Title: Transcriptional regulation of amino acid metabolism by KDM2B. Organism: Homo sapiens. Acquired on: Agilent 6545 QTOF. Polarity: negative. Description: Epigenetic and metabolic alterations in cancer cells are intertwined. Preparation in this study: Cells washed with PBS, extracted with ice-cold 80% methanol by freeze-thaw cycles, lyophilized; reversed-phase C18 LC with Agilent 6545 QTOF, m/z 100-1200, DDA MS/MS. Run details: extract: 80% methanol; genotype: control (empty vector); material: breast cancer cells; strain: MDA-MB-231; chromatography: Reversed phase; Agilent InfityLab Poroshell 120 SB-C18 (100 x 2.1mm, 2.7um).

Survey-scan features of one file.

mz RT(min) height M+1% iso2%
477.0181 13.16 9.9e4 - -
509.0243 13.16 9.4e4 - -
529.0313 13.17 1.6e5 - -
515.0156 13.17 1.5e5 - -
361.0103 13.17 1.5e5 11 -
374.9901 13.17 1.5e5 - -
479.0331 13.17 1.4e5 19 -
369.0352 13.17 1.1e5 - -
399.0072 13.17 1.1e5 - -
350.0520 13.17 9.5e4 - -
461.0442 13.17 9.4e4 - -
577.0313 13.17 8.7e4 24 -
288.0348 13.17 8.3e4 - -
194.0296 13.17 5.9e4 - -
228.9898 13.17 4.4e4 - -
267.0063 13.17 4.0e4 - -
358.2129 13.17 3.8e4 - -
469.0291 13.18 2.9e5 16 -
483.0081 13.18 2.0e5 - -
370.9947 13.18 1.5e5 - -
563.0166 13.18 8.9e4 - -
525.0186 13.18 8.2e4 - -
164.8350 13.18 7.4e4 - -
455.0149 13.19 3.1e5 - -
487.0201 13.19 2.9e5 - -
437.2399 13.19 2.9e5 22 -
162.8380 13.19 2.1e5 - -
160.8409 13.19 1.9e5 - -
433.0117 13.19 1.7e5 - -
411.0078 13.19 1.2e5 12 -
543.0468 13.19 1.2e5 22 -
503.0155 13.19 1.1e5 - -
485.0255 13.19 1.1e5 - -
472.2243 13.19 1.0e5 - -
458.9899 13.19 9.8e4 - -
595.0221 13.19 9.2e4 - -
464.2769 13.19 7.5e4 - -
1170.7529 13.19 7.4e4 78 -
591.0467 13.19 7.0e4 - -
1160.7267 13.19 5.1e4 36 -
366.1674 13.19 4.8e4 - -
257.0047 13.19 4.7e4 - -
201.0220 13.19 4.4e4 - -
465.0180 13.20 2.1e5 - -
435.0074 13.20 1.6e5 - -
449.0241 13.20 1.5e5 - -
471.0081 13.20 1.3e5 - -
481.0131 13.20 1.3e5 - -
337.0094 13.20 1.3e5 - -
511.0400 13.20 1.2e5 - -
439.0019 13.20 1.1e5 - -
527.0345 13.20 1.0e5 - -
531.0104 13.20 9.6e4 - -
457.0310 13.20 9.1e4 - -
501.1884 13.20 8.6e4 28 -
302.9872 13.20 7.9e4 - -
488.2377 13.20 7.3e4 - -
541.0508 13.20 7.0e4 - -
605.0642 13.20 5.4e4 - -
573.0576 13.20 5.0e4 34 -
253.0102 13.20 3.9e4 - -
431.2281 13.22 3.3e5 - -
473.0044 13.22 2.3e5 - -
451.0388 13.22 2.2e5 - -
443.0150 13.22 1.1e5 - -
255.1602 13.22 1.1e5 19 -
425.0053 13.22 8.4e4 - -
609.0392 13.22 6.3e4 - -
575.0158 13.22 6.1e4 - -
615.0281 13.22 3.8e4 - -
549.0376 13.23 6.3e4 - -
160.9755 13.23 5.8e4 - -
376.9853 13.23 1.2e5 - -
251.0536 13.23 7.5e4 - -
343.0002 13.25 1.4e5 - -
513.0183 13.25 1.3e5 - -
289.0084 13.25 6.7e4 - -
456.0178 13.25 5.1e4 - -
285.1706 13.27 1.0e5 - -
271.1915 13.27 8.1e4 16 -
162.9815 13.27 5.5e4 - -
311.0124 13.27 4.2e4 - -
331.0464 13.28 9.7e4 - -
367.0197 13.28 9.0e4 - -
268.9855 13.28 6.8e4 - -
333.0775 13.30 3.5e5 - -
96.9682 13.30 2.9e5 - -
283.1012 13.30 2.2e5 15 -
264.9905 13.30 1.5e5 - -
187.0425 13.30 5.2e4 - -
393.0632 13.31 1.8e5 - -
161.0444 13.31 5.9e4 - -
549.0195 13.31 5.1e4 - -
395.0147 13.32 1.1e5 - -
415.0022 13.33 1.2e5 - -
367.0011 13.33 8.8e4 - -
507.0286 13.34 8.4e4 17 -
331.0004 13.34 8.3e4 - -
349.0104 13.34 6.8e4 - -
488.0233 13.34 5.1e4 - -
375.0069 13.35 1.1e5 - -
303.0565 13.35 7.4e4 - -
164.9264 13.35 5.8e4 - -
163.0387 13.35 5.1e4 - -
348.0874 13.36 2.6e5 - -
301.1662 13.36 1.5e5 23 -
481.0307 13.36 1.3e5 - -
285.2071 13.36 1.1e5 16 -
377.0039 13.36 1.0e5 - -
394.0936 13.36 5.6e4 - -
287.1864 13.36 4.7e4 - -
269.0029 13.36 4.0e4 - -
605.0244 13.36 3.8e4 - -
502.0395 13.36 3.7e4 - -
187.1329 13.37 2.4e5 - -
206.0497 13.37 6.5e4 - -
245.0018 13.37 5.8e4 - -
180.9879 13.37 5.1e4 - -
355.0000 13.39 1.7e5 - -
266.1151 13.40 2.3e5 12 -
243.1604 13.40 2.0e5 24 -
332.9983 13.40 8.4e4 - -
329.1758 13.40 7.1e4 - -
298.9939 13.40 5.8e4 - -
269.1394 13.40 4.2e4 - -
475.0212 13.41 1.1e5 - -
289.0733 13.41 6.2e4 - -
571.0413 13.41 5.7e4 - -
501.0373 13.42 1.8e5 - -
351.0083 13.42 8.5e4 - -
283.0008 13.42 5.1e4 - -
227.1283 13.42 4.4e4 - -
162.9815 13.42 5.5e4 - -
374.9898 13.43 1.1e5 - -
283.1916 13.45 5.8e4 - -
376.9852 13.47 9.1e4 - -
163.0387 13.47 5.8e4 - -
348.0601 13.47 4.6e4 - -
525.0564 13.48 7.1e4 - -
461.0064 13.49 9.1e4 - -
575.0544 13.49 5.5e4 - -
311.0126 13.49 4.8e4 - -
287.1506 13.49 4.6e4 - -
355.0205 13.51 1.6e5 - -
238.0369 13.51 3.9e4 - -
239.1285 13.52 3.5e5 14 -
96.9588 13.52 3.0e5 - -
332.0421 13.52 1.1e5 - -
396.9921 13.52 1.1e5 - -
213.1494 13.52 8.5e4 - -
393.0164 13.52 8.0e4 - -
287.0124 13.52 4.6e4 - -
463.0026 13.53 8.9e4 - -
325.0091 13.53 8.3e4 - -
325.1486 13.54 1.4e5 21 -
452.9987 13.54 1.1e5 - -
273.1711 13.54 6.5e4 - -
334.9939 13.56 1.0e5 - -
244.9850 13.56 5.9e4 - -
376.9855 13.57 8.5e4 - -
380.9984 13.57 8.0e4 - -
253.1449 13.57 4.2e4 - -
547.0208 13.59 1.4e5 - -
338.9887 13.59 9.7e4 - -
427.0017 13.59 8.1e4 - -
326.9889 13.59 7.0e4 - -
525.0566 13.59 6.8e4 - -
317.1974 13.59 5.0e4 28 -
180.8988 13.59 4.4e4 - -
243.1604 13.59 1.3e5 15 -
565.0128 13.59 1.0e5 - -
394.9950 13.59 8.5e4 - -
259.1917 13.59 5.5e4 - -
180.9880 13.59 4.3e4 - -
603.0484 13.59 3.9e4 - -
605.0244 13.59 3.8e4 - -
485.1928 13.62 1.6e5 29 -
519.0276 13.62 2.1e5 - -
481.0307 13.62 1.1e5 - -
377.0039 13.62 8.6e4 - -
615.0497 13.62 5.6e4 - -
303.0564 13.64 7.8e4 - -
277.1811 13.64 5.4e4 22 -
299.1868 13.64 4.8e4 - -
299.0132 13.64 4.2e4 - -
313.1486 13.64 7.7e4 - -
393.0166 13.64 6.9e4 - -
215.1649 13.65 2.1e5 13 -
355.1763 13.66 1.0e5 19 -
395.0134 13.66 6.5e4 - -
287.2234 13.66 4.9e4 - -
377.1586 13.66 3.9e4 - -
96.9588 13.67 2.9e5 - -
467.0147 13.67 1.6e5 - -
323.0139 13.67 1.3e5 - -
270.1716 13.67 9.8e4 - -
397.0110 13.67 9.5e4 - -
527.0145 13.68 9.6e4 - -
495.0099 13.68 8.5e4 - -
623.0564 13.68 4.9e4 - -
221.1540 13.68 4.1e4 - -
329.2338 13.70 4.4e4 - -
289.0089 13.71 5.0e4 - -
237.1494 13.72 1.2e5 15 -
355.0205 13.72 1.1e5 - -
245.0659 13.72 5.9e4 - -
312.9917 13.72 5.5e4 - -
332.9983 13.74 8.4e4 - -
573.0195 13.74 5.3e4 - -
322.9931 13.77 1.1e5 - -
511.0209 13.77 9.5e4 - -
525.0177 13.77 9.0e4 - -
331.0461 13.77 8.5e4 - -
541.0304 13.77 7.4e4 - -
339.0068 13.77 6.9e4 - -
362.9883 13.77 6.7e4 - -
161.0445 13.77 5.5e4 - -
639.0294 13.77 3.8e4 - -
96.9683 13.78 2.8e5 - -
481.0307 13.78 1.2e5 19 -
287.0395 13.78 5.0e4 - -
380.9981 13.80 8.7e4 - -
162.0424 13.80 4.0e4 - -
301.0123 13.80 3.8e4 - -
267.1602 13.81 6.0e4 - -
355.0203 13.83 1.2e5 - -
392.9980 13.83 9.9e4 - -
495.0078 13.83 9.6e4 - -
505.0111 13.84 2.1e5 - -
447.0081 13.84 1.2e5 - -
407.0138 13.84 7.2e4 - -
603.0083 13.84 4.1e4 - -
485.0054 13.85 1.4e5 - -
561.0365 13.85 1.3e5 - -
490.9948 13.85 1.3e5 - -
499.0212 13.85 1.2e5 - -
283.1916 13.85 1.1e5 25 -
396.9922 13.85 9.3e4 - -
488.9988 13.85 8.9e4 - -
316.9847 13.85 8.5e4 - -
163.0387 13.85 5.4e4 - -
287.0124 13.85 4.1e4 - -
180.9880 13.86 4.7e4 - -
623.0135 13.86 3.8e4 - -
533.0417 13.87 1.6e5 - -
575.0552 13.87 6.5e4 - -
599.0359 13.87 5.9e4 - -
333.0379 13.87 5.7e4 - -
323.0139 13.89 1.0e5 - -
659.0347 13.89 5.1e4 - -
575.0154 13.90 6.3e4 - -
294.0644 13.90 5.2e4 - -
551.0328 13.91 1.8e5 - -
173.0270 13.91 1.6e5 - -
452.9987 13.91 1.3e5 - -
518.1789 13.91 1.0e5 27 -
360.9909 13.91 9.6e4 - -
539.0351 13.91 8.0e4 - -
567.0277 13.91 7.6e4 25 -
187.0425 13.91 7.4e4 - -
591.0284 13.91 5.8e4 - -
641.0456 13.91 4.7e4 - -
295.0002 13.91 3.8e4 - -
96.9683 13.92 2.6e5 - -
416.9981 13.92 1.0e5 - -
375.0068 13.92 8.2e4 - -
301.2023 13.94 4.9e4 - -
313.1486 13.96 2.3e5 16 -
397.0110 13.96 8.0e4 - -
187.1332 13.97 1.0e5 - -
615.0106 13.97 6.4e4 - -
243.1602 13.97 4.7e4 - -
520.0300 13.98 4.6e4 - -
565.0124 13.99 1.2e5 - -
479.0147 13.99 9.0e4 - -
336.1458 13.99 5.1e4 - -
180.9880 13.99 4.9e4 - -
162.0187 14.00 1.2e5 - -
611.0346 14.00 9.9e4 - -
513.0182 14.00 9.8e4 - -
575.0540 14.00 6.9e4 - -
244.9850 14.00 5.0e4 - -
639.0287 14.00 4.5e4 - -
327.1641 14.01 2.2e5 15 -
287.2233 14.01 1.9e5 19 -
461.0047 14.01 8.4e4 - -
257.1760 14.01 7.9e4 - -
589.0320 14.01 6.9e4 - -
571.0405 14.01 6.2e4 29 -
552.0367 14.01 4.6e4 - -
331.2131 14.01 3.8e4 - -
322.9935 14.02 1.1e5 - -
615.0489 14.03 9.1e4 - -
461.0234 14.03 7.8e4 - -
295.1555 14.03 5.1e4 - -
623.0351 14.03 3.8e4 - -
537.0180 14.04 2.1e5 - -
431.0138 14.04 8.9e4 - -
394.9950 14.04 8.5e4 - -
521.0058 14.04 8.3e4 - -
384.9921 14.04 5.7e4 - -
603.0082 14.04 4.2e4 - -
673.0525 14.04 3.7e4 - -
299.1869 14.05 1.2e5 17 -
374.9889 14.05 7.5e4 - -
164.9264 14.05 5.4e4 - -
284.9970 14.05 4.0e4 - -
599.0355 14.06 6.1e4 - -
337.0093 14.06 5.7e4 - -
269.1761 14.07 8.4e4 - -
393.0162 14.07 5.8e4 - -
278.0515 14.07 3.7e4 - -
627.0273 14.08 6.1e4 - -
691.0429 14.08 4.3e4 - -
553.0126 14.09 8.0e4 - -
380.9972 14.09 6.9e4 - -
653.0465 14.09 4.1e4 - -
279.0536 14.10 9.5e4 - -
375.0067 14.10 7.0e4 - -
396.9918 14.10 6.4e4 - -
303.2180 14.10 3.8e4 - -
535.0224 14.10 8.9e4 - -
351.0084 14.10 7.5e4 - -
356.9801 14.10 7.2e4 - -
613.0327 14.11 5.2e4 - -
635.0144 14.11 4.1e4 - -
517.0118 14.12 1.2e5 - -
451.0389 14.12 1.1e5 - -
355.0201 14.12 1.0e5 - -
417.0164 14.12 8.4e4 - -
597.0180 14.13 1.2e5 - -
531.0279 14.13 1.1e5 22 -
481.0307 14.13 9.8e4 19 -
557.0247 14.13 9.3e4 - -
245.0659 14.13 6.4e4 - -
575.0155 14.13 6.1e4 - -
470.0972 14.13 3.7e4 - -
457.0105 14.15 9.9e4 18 -
645.0397 14.15 4.5e4 - -
164.8351 14.15 3.9e4 - -
265.1420 14.15 1.0e5 - -
161.0444 14.15 5.2e4 - -
555.0074 14.16 1.7e5 - -
649.0332 14.16 4.5e4 - -
346.1779 14.17 1.5e5 20 -
607.0229 14.17 5.6e4 - -
409.1083 14.17 3.8e4 - -
293.0689 14.17 3.8e4 - -
424.1189 14.19 3.0e5 28 -
355.0001 14.19 1.1e5 - -
595.0421 14.19 7.2e4 - -
470.1243 14.19 4.7e4 - -
631.0436 14.19 3.9e4 - -
451.0389 14.20 9.9e4 - -
263.1651 14.20 8.8e4 - -
613.0096 14.20 5.5e4 - -
645.0183 14.20 5.4e4 - -
493.0114 14.21 9.9e4 - -
432.9915 14.21 8.6e4 - -
495.0284 14.21 7.9e4 - -
360.9910 14.21 5.8e4 - -
344.9972 14.21 4.8e4 - -
329.1971 14.21 4.1e4 - -
579.0288 14.22 1.3e5 23 -
511.0209 14.22 9.9e4 - -
507.0276 14.22 8.6e4 - -
570.0271 14.22 3.9e4 - -
285.2071 14.23 8.7e4 19 -
427.0018 14.23 8.6e4 - -
540.9928 14.23 6.6e4 - -
571.0413 14.23 5.9e4 - -
677.0250 14.23 3.9e4 - -
300.9916 14.24 4.9e4 - -
641.0257 14.26 4.7e4 - -
433.0108 14.27 9.2e4 - -
459.2026 14.27 8.8e4 30 -
464.9990 14.27 8.0e4 - -
339.2002 14.27 6.6e4 - -
599.0356 14.27 6.5e4 - -
609.0380 14.27 6.1e4 - -
301.1663 14.27 4.2e4 - -
569.0240 14.28 1.9e5 - -
287.2233 14.28 1.1e5 20 -
451.0025 14.28 9.1e4 - -
396.9912 14.28 5.4e4 - -
607.0609 14.28 5.2e4 - -
549.0177 14.28 1.1e5 - -
615.0484 14.28 9.8e4 - -
384.9920 14.28 6.6e4 - -
625.0532 14.28 6.0e4 - -
365.0240 14.28 3.8e4 - -
297.1167 14.30 2.0e5 16 -
593.0455 14.30 9.3e4 - -
103.0230 14.30 8.5e4 - -
647.0560 14.30 6.4e4 - -
361.0105 14.30 5.8e4 - -
453.2868 14.31 1.7e5 29 -
392.9979 14.31 8.2e4 - -
267.1155 14.31 3.6e4 - -
301.0123 14.32 4.3e4 - -
